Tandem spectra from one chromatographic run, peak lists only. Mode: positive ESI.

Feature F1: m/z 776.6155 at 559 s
strong (>30%): 413.265 575.503
medium (5-30%): 184.073 301.141 386.340 414.269 576.505
weak (<5%): 263.242 352.365 371.315 389.352 693.994 773.532 774.540

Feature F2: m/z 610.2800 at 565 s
strong (>30%): 295.205
medium (5-30%): 217.158 296.208 356.115 443.294 554.217 610.281
weak (<5%): 189.127 281.153

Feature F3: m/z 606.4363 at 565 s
strong (>30%): 295.205
medium (5-30%): 217.162 276.161 322.164 336.188 356.110 434.286 443.294
weak (<5%): 235.130 258.149 281.155 296.213 364.179 554.218

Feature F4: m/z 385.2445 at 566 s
strong (>30%): 273.119 385.244
medium (5-30%): 274.125 275.119
weak (<5%): 231.102 246.116 274.271 326.341

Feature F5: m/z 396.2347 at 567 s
strong (>30%): 340.175 396.238
medium (5-30%): 169.991 173.008 173.129 174.142 186.989 200.059 203.141 203.184 204.186 217.201 228.044 229.049 232.067 233.153 270.100 284.108 338.343 341.180 342.183 376.207 394.210 394.322
weak (<5%): 251.145 299.239 379.304 392.186

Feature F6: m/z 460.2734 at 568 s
strong (>30%): 364.358
medium (5-30%): 247.240 265.251 365.368 366.370
weak (<5%): 196.116 223.245 268.165 282.282 308.299 346.799 349.243 362.341

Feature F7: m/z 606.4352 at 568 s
strong (>30%): 217.122 258.151 276.160 295.201 322.165 336.185 430.320 464.308 589.449
medium (5-30%): 189.108 190.120 216.040 217.158 235.133 237.211 276.277 335.244 337.181 375.340 377.283 382.182 412.300 427.308 434.286 435.290 529.361 563.365 603.440

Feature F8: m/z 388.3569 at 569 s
strong (>30%): 388.360
medium (5-30%): 184.167 189.166 212.200 230.098 233.101 255.232 271.252 273.264 278.243 284.302 288.041 294.274 296.018 306.275 308.315 310.310 320.289 369.324 370.257 386.342 386.373
weak (<5%): 210.180 227.172 285.295 294.078 341.199

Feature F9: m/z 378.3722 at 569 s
strong (>30%): 378.375
medium (5-30%): 194.193 196.170 199.186 205.192 210.184 211.163 219.091 224.200 240.140 242.152 254.293 261.257 262.262 278.282 279.266 295.283 296.296 297.293 298.308 314.789 336.326 345.902 358.268 359.252 375.385 376.238 376.794

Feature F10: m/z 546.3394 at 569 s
strong (>30%): 191.144 206.101
medium (5-30%): 182.078 191.232 192.142 206.134 207.100 208.100 210.206 217.053 218.125 285.064 298.184 314.154 329.129 368.233 371.199 372.200 373.168 377.181 382.320 434.257 482.408 493.445 512.001 544.237 544.449 544.505

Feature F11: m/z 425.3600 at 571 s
strong (>30%): 425.361
medium (5-30%): 260.022 299.164 314.188 315.195 355.227 370.249 423.382
weak (<5%): 166.987 175.153 198.184 206.102 214.124 217.119 218.170 258.125 258.181 260.130 261.220 285.151 289.289 300.176 316.085 352.246 356.223 368.249 369.269 371.254

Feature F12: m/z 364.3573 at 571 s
strong (>30%): 199.966 284.294
medium (5-30%): 165.977 195.178 200.969 253.154 264.273 282.279 285.297 309.223 364.352
weak (<5%): 182.151 183.174 198.181 240.235 252.227 280.269 362.347

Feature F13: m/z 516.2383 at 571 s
strong (>30%): 237.127 293.190 349.252 412.179
medium (5-30%): 177.047 181.099 189.071 189.168 209.130 223.120 238.132 251.048 263.165 265.197 269.059 270.133 279.178 280.173 294.191 298.206 300.051 309.275 356.112 404.108 405.131 413.178 503.329 516.242

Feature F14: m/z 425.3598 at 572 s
strong (>30%): 425.359
medium (5-30%): 191.142 294.221 299.167 314.188 316.080 355.227 423.378
weak (<5%): 167.994 218.007 231.133 244.106 258.124 260.024 267.131 288.201 300.176 310.206 312.190 312.270 326.345 354.220 356.235 364.364 370.256 371.254 372.145 423.188

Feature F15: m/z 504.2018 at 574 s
strong (>30%): 251.047
medium (5-30%): 179.046 187.111 189.168 191.146 243.089 252.049 254.245 267.169 278.086 288.074 291.072 314.071 317.195 320.150 330.111 334.154 347.171 356.108 377.180 390.217 476.443 484.489 501.466 502.442 504.203
weak (<5%): 184.079 306.215

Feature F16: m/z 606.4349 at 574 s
strong (>30%): 304.154 322.163
medium (5-30%): 216.135 276.159 280.154 305.154 323.166 388.286 416.275 430.325 434.289 435.291 589.463 604.408
weak (<5%): 190.128 192.071 200.113 207.105 217.120 220.098 235.132 249.191 258.152 262.156 394.306 464.316 547.294 604.445

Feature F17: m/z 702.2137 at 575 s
strong (>30%): 355.069 359.029
medium (5-30%): 223.064 225.044 266.996 281.050 285.010 297.082 299.063 300.064 301.060 341.017 342.017 356.071 357.069 360.030 361.030 373.082 429.089
weak (<5%): 224.065 283.043 286.004 287.010 338.342 343.018 358.073 371.104 374.082

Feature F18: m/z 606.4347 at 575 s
strong (>30%): 304.155 322.164 434.296
medium (5-30%): 216.132 225.082 231.173 235.137 242.148 250.189 262.146 276.159 305.149 314.141 323.165 324.161 338.310 388.284 389.298 430.315 435.289 499.087 546.413 547.420 559.436 590.461 603.891 604.465 606.428

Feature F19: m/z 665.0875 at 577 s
strong (>30%): 498.100 499.106
medium (5-30%): 191.141 234.145 300.150 331.114 394.038 434.157 435.158 464.111 465.131 466.131 500.101 661.441 661.956 662.454 662.953 663.445
weak (<5%): 250.145 294.135 309.153 332.061 360.045 467.125 476.208 501.114 621.395 640.916

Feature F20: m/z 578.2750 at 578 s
strong (>30%): 207.137 356.114 522.213 523.215
medium (5-30%): 189.128 208.141 260.027 299.164 316.084 355.222 357.116 358.112 391.202 466.152 467.157 524.213
weak (<5%): 190.130 192.139 193.085 287.102 356.227 461.417 578.272

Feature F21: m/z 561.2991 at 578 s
strong (>30%): 295.208 394.314
medium (5-30%): 197.133 247.204 251.042 261.218 267.213 278.248 282.277 296.211 312.230 360.319 361.325 377.186 395.322 503.326
weak (<5%): 181.108 227.126 231.170 233.226 252.046 253.991 265.235 277.199 310.306 317.014 396.324 397.304

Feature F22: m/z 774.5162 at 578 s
strong (>30%): 774.510
medium (5-30%): 184.072 334.160 575.506 577.508 589.516 590.517 714.494 715.496 772.498
weak (<5%): 231.111 288.163 311.178 313.275 338.124 353.168 410.343 505.337 519.294 576.503 602.356 654.484 658.427 662.392 693.989 712.467 713.483 771.607

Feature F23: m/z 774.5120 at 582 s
strong (>30%): 774.512
medium (5-30%): 184.075 288.159 335.171 366.374 367.379 407.337 409.348 575.504 576.510 589.519 714.487 715.495 772.495
weak (<5%): 225.229 270.152 280.265 284.289 313.230 334.160 338.208 352.173 390.223 410.348 447.288 590.539 662.394 712.466

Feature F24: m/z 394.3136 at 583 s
strong (>30%): 392.388
medium (5-30%): 238.218 240.238 268.261 268.303 275.272 293.281 310.310 311.312 392.207
weak (<5%): 185.185 199.077 205.183 212.238 220.210 223.208 226.248 233.229 235.235 237.231 267.250 276.285 292.300 294.289 309.301 312.326 392.295 394.310

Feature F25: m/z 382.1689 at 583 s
strong (>30%): 199.965
medium (5-30%): 200.969 201.962
weak (<5%): 165.977 166.986

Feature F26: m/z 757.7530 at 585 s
strong (>30%): 366.371 392.390 575.502
medium (5-30%): 184.073 367.380 393.390 394.398 576.528
weak (<5%): 191.143 197.224 215.054 216.054 227.121 229.080 308.336 343.299 365.134 430.291 447.282 453.249 485.465 529.240 575.440 601.525 618.594 658.327 755.460 755.940

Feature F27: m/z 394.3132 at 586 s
strong (>30%): 310.309 392.389
medium (5-30%): 195.174 198.185 241.236 268.268 275.274 293.284 311.312
weak (<5%): 184.175 196.173 198.227 205.199 209.183 215.230 219.206 226.222 240.233 251.229 268.300

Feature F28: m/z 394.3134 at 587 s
strong (>30%): 392.387
medium (5-30%): 167.997 184.166 199.967 207.209 226.217 310.312 311.309
weak (<5%): 182.189 191.173 193.103 195.178 196.165 200.003 203.175 205.196 209.194 216.186 223.214 224.200 226.255 267.268 276.312 280.260 293.276 294.281 352.353 392.205

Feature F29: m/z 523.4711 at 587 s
strong (>30%): 167.995 265.067 504.303 523.466
medium (5-30%): 169.991 179.174 187.122 201.147 207.173 207.226 209.130 211.098 235.169 243.216 251.044 257.151 261.124 278.108 327.092 359.196 366.368 367.372 378.184 417.265 448.208 461.356 503.324 506.298

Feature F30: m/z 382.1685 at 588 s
strong (>30%): 199.966
medium (5-30%): 200.968 201.962 284.295
weak (<5%): 165.978 166.986 285.299

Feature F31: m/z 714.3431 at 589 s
strong (>30%): 399.268 400.271 575.505 714.341
medium (5-30%): 251.107 256.084 316.090 356.118 357.113 368.213 369.218 386.214 401.271 547.356 548.364 576.507 576.568 594.244
weak (<5%): 189.126 239.229 337.276 350.191 385.214 391.286 460.171 577.513 712.350 712.545

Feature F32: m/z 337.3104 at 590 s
strong (>30%): 256.262
medium (5-30%): 245.226 257.268
weak (<5%): 224.128

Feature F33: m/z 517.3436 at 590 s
strong (>30%): 251.045 307.110 363.169 364.175
medium (5-30%): 181.045 181.171 182.057 229.145 252.051 265.054 269.211 294.186 297.185 308.108 308.306 333.174 348.245 363.221 365.153 377.190 391.208 407.233 437.244 440.354 444.430 499.271 515.363 515.444

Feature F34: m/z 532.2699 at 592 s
strong (>30%): 197.094 239.141 316.081 476.209 530.349 532.268
medium (5-30%): 174.130 175.016 205.099 228.999 240.153 251.045 255.170 260.021 278.080 288.047 294.260 322.212 334.209 342.272 365.277 377.187 377.277 478.203 512.415 517.337 518.341 529.287

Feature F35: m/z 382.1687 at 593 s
strong (>30%): 199.965 298.310
medium (5-30%): 166.986 200.967 201.960 284.294 299.313 380.387
weak (<5%): 165.978 300.315

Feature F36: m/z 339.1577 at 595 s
strong (>30%): 256.263
medium (5-30%): 257.266
weak (<5%): 239.255

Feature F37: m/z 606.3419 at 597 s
strong (>30%): 167.995 603.399 604.402 606.336
medium (5-30%): 168.038 168.998 169.993 181.047 189.161 197.140 213.016 214.140 273.238 276.051 277.051 279.141 320.187 355.225 396.147 397.150 398.141 432.304 439.207 520.336 521.321 602.388 603.468 603.559

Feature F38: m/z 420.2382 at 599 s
strong (>30%): 167.993 199.149 418.229 420.232
medium (5-30%): 168.018 168.994 169.017 169.995 193.101 196.181 197.060 215.133 234.238 238.036 273.254 284.271 284.303 335.296 338.241 340.250 344.235 380.323 404.260 405.253 416.317 418.312 418.368 418.398

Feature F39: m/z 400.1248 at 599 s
strong (>30%): 201.961 231.938 398.341
medium (5-30%): 166.988 168.979 185.123 187.110 188.107 199.965 200.969 203.959 213.125 232.205 233.934 249.143 258.187 260.213 274.212 286.211 316.263 324.269 326.279 360.332 382.356
weak (<5%): 170.987 189.163 300.279 332.212

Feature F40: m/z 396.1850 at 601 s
strong (>30%): 199.965
medium (5-30%): 201.965 394.346
weak (<5%): 165.977 166.984 200.974 312.324

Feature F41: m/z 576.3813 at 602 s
strong (>30%): 265.063 391.204 517.347
medium (5-30%): 266.067 295.278 296.256 310.312 392.208 399.313 435.265 518.347
weak (<5%): 251.047 274.212 309.331 400.315

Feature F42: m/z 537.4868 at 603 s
strong (>30%): 291.097 373.177
medium (5-30%): 251.046 265.064 266.072 282.281 283.288 286.228 292.103 341.205 369.322 370.311 373.333 374.175 391.205 423.317 424.330 454.277 517.348 518.365
weak (<5%): 201.046 207.119 299.300 312.289 367.243 455.278 468.358 518.419

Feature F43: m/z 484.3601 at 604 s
strong (>30%): 220.111
medium (5-30%): 207.115 221.118 282.033 482.479 484.358
weak (<5%): 198.184 210.190 218.101 227.178 243.207 404.786 416.362 452.256 481.425 482.550

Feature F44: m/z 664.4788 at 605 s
strong (>30%): 225.089 295.208 431.139 552.349 583.292 662.501 664.485
medium (5-30%): 192.148 207.120 257.223 278.142 289.163 301.156 317.191 327.078 328.093 353.099 367.355 440.220 457.152 476.162 479.234 495.269 553.357 558.283 584.304 604.455 661.513

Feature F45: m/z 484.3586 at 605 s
strong (>30%): 220.113
medium (5-30%): 203.131 207.118 208.120 221.118 246.090 256.180 263.038 311.294 340.298 341.301 464.383 484.352
weak (<5%): 185.079 185.120 195.129 204.185 213.163 218.098 224.117 243.931 266.197 271.157 291.106 401.413 465.396 466.428 468.432

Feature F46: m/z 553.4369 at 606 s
strong (>30%): 191.143
medium (5-30%): 192.146 299.258 313.274 314.275 341.313 550.640
weak (<5%): 175.111 195.118 209.022 243.230 271.232 273.124 283.279 285.247 300.256 439.202 453.940 537.480 538.489 551.635

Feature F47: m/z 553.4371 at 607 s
strong (>30%): 191.144
medium (5-30%): 192.145 273.119 285.240 299.264 306.158 327.080 551.631
weak (<5%): 175.113 191.033 191.242 228.058 236.201 244.132 256.223 258.250 271.240 289.151 314.278 320.912 327.142 376.121 416.397 479.463 550.627 551.425 551.469

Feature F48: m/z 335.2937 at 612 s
strong (>30%): 224.132 256.262
medium (5-30%): 223.030 256.307 257.275 275.120 276.104 333.201
weak (<5%): 332.979 333.056

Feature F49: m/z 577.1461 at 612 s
strong (>30%): 187.113 243.174 410.160
medium (5-30%): 188.114 201.164 215.180 244.179 261.130 354.099 382.168 411.164 412.160 577.147
weak (<5%): 355.102

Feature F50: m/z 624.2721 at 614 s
strong (>30%): 361.140 568.209 624.273
medium (5-30%): 188.981 305.072 345.171 362.132 417.202 418.208 512.148 513.149 569.212 570.211
weak (<5%): 170.972 211.062 266.921 284.915 289.094 363.129 381.052 401.226 418.105 421.385 439.210 453.234 514.146 621.514 622.025

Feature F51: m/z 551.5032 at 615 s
strong (>30%): 551.502
medium (5-30%): 190.092 191.178 198.115 234.150 235.236 278.248 287.088 300.053 311.303 321.930 333.307 348.312 350.282 354.199 366.339 382.306 387.190 392.213 394.401 395.415 405.224 413.246 417.344 424.397 451.282 454.934 516.314

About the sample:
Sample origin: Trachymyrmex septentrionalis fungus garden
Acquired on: maXis
Method: C18 reversed phase, ESI, maXis Q-TOF
Extract: dichloromethane/methanol
Material: fungus garden
Data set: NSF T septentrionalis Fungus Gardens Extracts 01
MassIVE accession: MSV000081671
